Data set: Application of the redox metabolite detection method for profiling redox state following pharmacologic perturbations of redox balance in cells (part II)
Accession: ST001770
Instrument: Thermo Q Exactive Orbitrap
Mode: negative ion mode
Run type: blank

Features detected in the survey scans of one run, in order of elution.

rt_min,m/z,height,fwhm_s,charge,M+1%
1.84,206.163,2.3e4,13,-,-
1.84,589.913,1.8e4,7,-,-
1.84,287.223,1.7e4,15,-,-
1.84,429.322,1.7e4,11,-,-
1.84,287.105,1.7e4,6,-,-
1.84,281.176,1.6e4,11,-,-
1.84,364.992,1.6e4,7,-,-
1.84,255.124,1.6e4,14,-,-
1.84,321.001,1.4e4,11,-,-
1.84,290.017,1.3e4,9,-,-
1.84,293.143,1.3e4,9,-,-
1.84,309.154,1.3e4,15,-,-
1.86,229.181,1.5e4,13,-,-
1.88,72.993,2.8e4,20,-,-
1.88,215.129,2.8e4,28,-,-
1.88,78.959,2.3e4,13,-,-
1.88,223.171,2.0e4,11,-,-
1.88,125.097,1.9e4,15,-,-
1.88,247.171,1.9e4,4,-,-
1.88,96.009,1.9e4,9,-,-
1.88,329.234,1.7e4,9,-,-
1.88,255.160,1.7e4,9,-,-
1.88,336.900,1.5e4,7,-,-
1.88,255.197,1.5e4,12,-,-
1.88,309.208,1.4e4,11,-,-
1.88,428.310,1.3e4,9,-,-
1.88,332.906,1.3e4,7,-,-
1.91,240.144,2.8e4,9,-,-
1.91,241.181,2.5e4,11,-,-
1.91,227.165,2.2e4,11,-,-
1.91,235.182,2.2e4,9,-,-
1.91,285.207,2.0e4,13,-,-
1.91,262.153,2.0e4,11,-,-
1.91,225.025,1.9e4,4,-,-
1.91,239.066,1.7e4,4,-,-
1.91,221.182,1.7e4,10,-,-
1.91,353.216,1.7e4,9,-,-
1.91,445.318,1.5e4,4,-,-
1.91,490.874,1.4e4,4,-,-
1.91,366.814,1.4e4,7,-,-
1.95,158.944,2.6e4,22,-,-
1.95,262.145,2.5e4,9,-,-
1.95,315.254,2.4e4,31,-,-
1.95,306.985,2.2e4,20,-,-
1.95,145.087,2.1e4,15,-,-
1.95,341.206,1.7e4,13,-,-
1.95,293.195,1.7e4,13,-,-
1.95,271.155,1.6e4,20,-,-
1.95,311.296,1.5e4,17,-,-
1.97,229.145,2.2e4,21,-,-
1.98,250.153,3.0e4,8,-,-
1.98,168.013,2.6e4,57,-,-
1.98,225.161,2.5e4,28,-,-
1.98,308.058,2.3e4,7,-,-
1.98,461.333,2.0e4,13,-,-
1.98,88.988,1.6e4,13,-,-
1.98,336.869,1.5e4,7,-,-
1.98,522.323,1.4e4,24,-,-
1.98,471.142,1.3e4,7,-,-
1.98,233.191,1.3e4,7,-,-
2.02,82.030,2.5e4,20,-,-
2.02,254.076,2.3e4,11,-,-
2.02,221.082,2.3e4,15,-,-
2.02,245.139,1.8e4,7,-,-
2.02,229.935,1.7e4,7,-,-
2.02,325.169,1.5e4,4,-,-
2.02,266.152,1.4e4,9,-,-
2.02,396.990,1.4e4,9,-,-
2.02,454.318,1.3e4,15,-,-
2.06,119.035,2.9e4,52,-,-
2.06,245.039,2.6e4,17,-,-
2.06,115.007,2.5e4,13,-,-
2.06,167.072,2.5e4,17,-,-
2.06,356.997,2.4e4,11,-,-
2.06,112.988,2.4e4,20,-,-
2.06,213.143,2.3e4,33,-,-
2.06,464.991,2.1e4,15,-,-
2.06,226.109,2.1e4,28,-,-
2.06,299.149,1.7e4,13,-,-
2.06,423.182,1.6e4,17,-,-
2.06,323.169,1.5e4,4,-,-
2.06,353.201,1.5e4,39,-,-
2.06,367.359,1.4e4,13,-,-
2.06,285.271,1.3e4,9,-,-
2.06,381.028,1.3e4,7,-,-
2.09,191.020,2.8e4,37,-,-
2.09,201.906,2.6e4,15,-,-
2.09,74.033,2.5e4,33,-,-
2.09,212.002,2.3e4,42,-,-
2.09,265.164,2.2e4,9,-,-
2.09,211.098,2.2e4,20,-,-
2.09,317.891,1.9e4,13,-,-
2.09,239.093,1.8e4,13,-,-
2.09,212.075,1.8e4,11,-,-
2.09,290.945,1.7e4,13,-,-
2.09,241.181,1.7e4,9,-,-
2.09,490.302,1.6e4,7,-,-
2.09,243.180,1.6e4,15,-,-
2.09,178.993,1.6e4,9,-,-
2.09,431.149,1.4e4,13,-,-
2.13,126.031,1.8e4,11,-,-
2.13,273.883,1.8e4,9,-,-
2.13,225.113,1.7e4,9,-,-
2.13,282.911,1.7e4,17,-,-
2.13,313.015,1.6e4,17,-,-
2.13,242.103,1.6e4,14,-,-
2.13,309.280,1.3e4,17,-,-
2.15,321.001,1.4e4,9,-,-
2.17,270.252,2.7e4,10,-,-
2.17,173.046,2.5e4,22,-,-
2.17,254.104,1.3e4,7,-,-
2.17,325.157,1.3e4,11,-,-
2.17,255.124,1.3e4,8,-,-
2.19,397.199,2.1e4,8,-,-
2.20,321.107,2.7e4,9,-,-
2.20,242.221,2.7e4,49,-,-
2.20,197.082,2.4e4,15,-,-
2.20,223.109,2.3e4,14,-,-
2.20,227.165,2.1e4,7,-,-
2.20,252.091,2.1e4,7,-,-
2.20,125.097,2.0e4,31,-,-
2.20,322.102,2.0e4,9,-,-
2.20,499.921,2.0e4,13,-,-
2.20,78.959,1.8e4,9,-,-
2.20,386.183,1.8e4,15,-,-
2.20,238.913,1.8e4,9,-,-
2.20,156.057,1.7e4,15,-,-
2.20,311.296,1.6e4,9,-,-
2.20,337.050,1.6e4,7,-,-
2.20,251.148,1.4e4,7,-,-
2.20,457.126,1.4e4,7,-,-
2.20,411.959,1.3e4,7,-,-
2.20,295.183,1.3e4,7,-,-
2.22,365.071,1.4e4,14,-,-
2.22,348.883,1.3e4,11,-,-
2.24,156.067,3.0e4,20,-,-
2.24,173.082,3.0e4,57,-,-
2.24,243.160,2.4e4,17,-,-
2.24,299.099,2.3e4,7,-,-
2.24,151.077,2.2e4,9,-,-
2.24,273.076,2.1e4,5,-,-
2.24,141.056,2.1e4,24,-,-
2.24,105.056,2.0e4,22,-,-
2.24,149.010,2.0e4,13,-,-
2.24,100.040,1.9e4,9,-,-
2.24,243.124,1.6e4,4,-,-
2.24,241.108,1.6e4,7,-,-
2.24,291.025,1.6e4,7,-,-
2.24,314.008,1.5e4,9,-,-
2.24,302.865,1.4e4,11,-,-
2.24,291.160,1.3e4,17,-,-
2.24,246.898,1.3e4,11,-,-
2.26,261.134,1.7e4,5,-,-
2.28,224.166,2.6e4,17,-,-
2.28,136.040,2.4e4,55,-,-
2.28,149.061,2.3e4,24,-,-
2.28,423.234,1.8e4,7,-,-
2.28,88.988,1.7e4,13,-,-
2.28,93.018,1.6e4,13,-,-
2.28,328.156,1.4e4,22,-,-
2.31,206.938,2.3e4,9,-,-
2.31,280.904,1.8e4,7,-,-
2.31,330.010,1.7e4,9,-,-
2.31,290.017,1.5e4,11,-,-
2.31,306.897,1.4e4,7,-,-
2.31,395.091,1.3e4,17,-,-
2.35,158.944,2.7e4,28,-,-
2.35,355.098,2.6e4,20,-,-
2.35,79.957,2.1e4,9,-,-
2.35,431.031,1.7e4,17,-,-
2.35,308.058,1.4e4,11,-,-
2.35,371.966,1.3e4,7,-,-
2.38,120.972,2.1e4,22,-,-
2.38,316.141,1.9e4,20,-,-
2.38,180.060,1.7e4,9,-,-
2.38,396.990,1.6e4,22,-,-
2.38,199.061,1.6e4,13,-,-
2.38,213.143,1.5e4,11,-,-
2.38,299.149,1.4e4,11,-,-
2.38,251.148,1.3e4,15,-,-
2.42,393.958,2.2e4,41,-,-
2.42,93.018,2.1e4,17,-,-
2.42,164.035,2.0e4,9,-,-
2.42,183.139,1.8e4,20,-,-
2.42,353.216,1.8e4,9,-,-
2.42,268.071,1.7e4,28,-,-
2.42,227.093,1.7e4,38,-,-
2.46,151.077,2.7e4,33,-,-
2.46,115.007,2.2e4,17,-,-
2.46,295.182,2.1e4,7,-,-
2.46,254.919,1.6e4,20,-,-
2.46,295.166,1.6e4,7,-,-
2.46,237.117,1.5e4,11,-,-
2.46,299.044,1.3e4,11,-,-
2.49,209.091,3.0e4,70,-,-
2.49,127.040,2.7e4,77,-,-
2.49,144.067,1.5e4,15,-,-
2.49,505.209,1.4e4,20,-,-
2.49,88.988,1.4e4,9,-,-
2.49,123.045,1.4e4,9,-,-
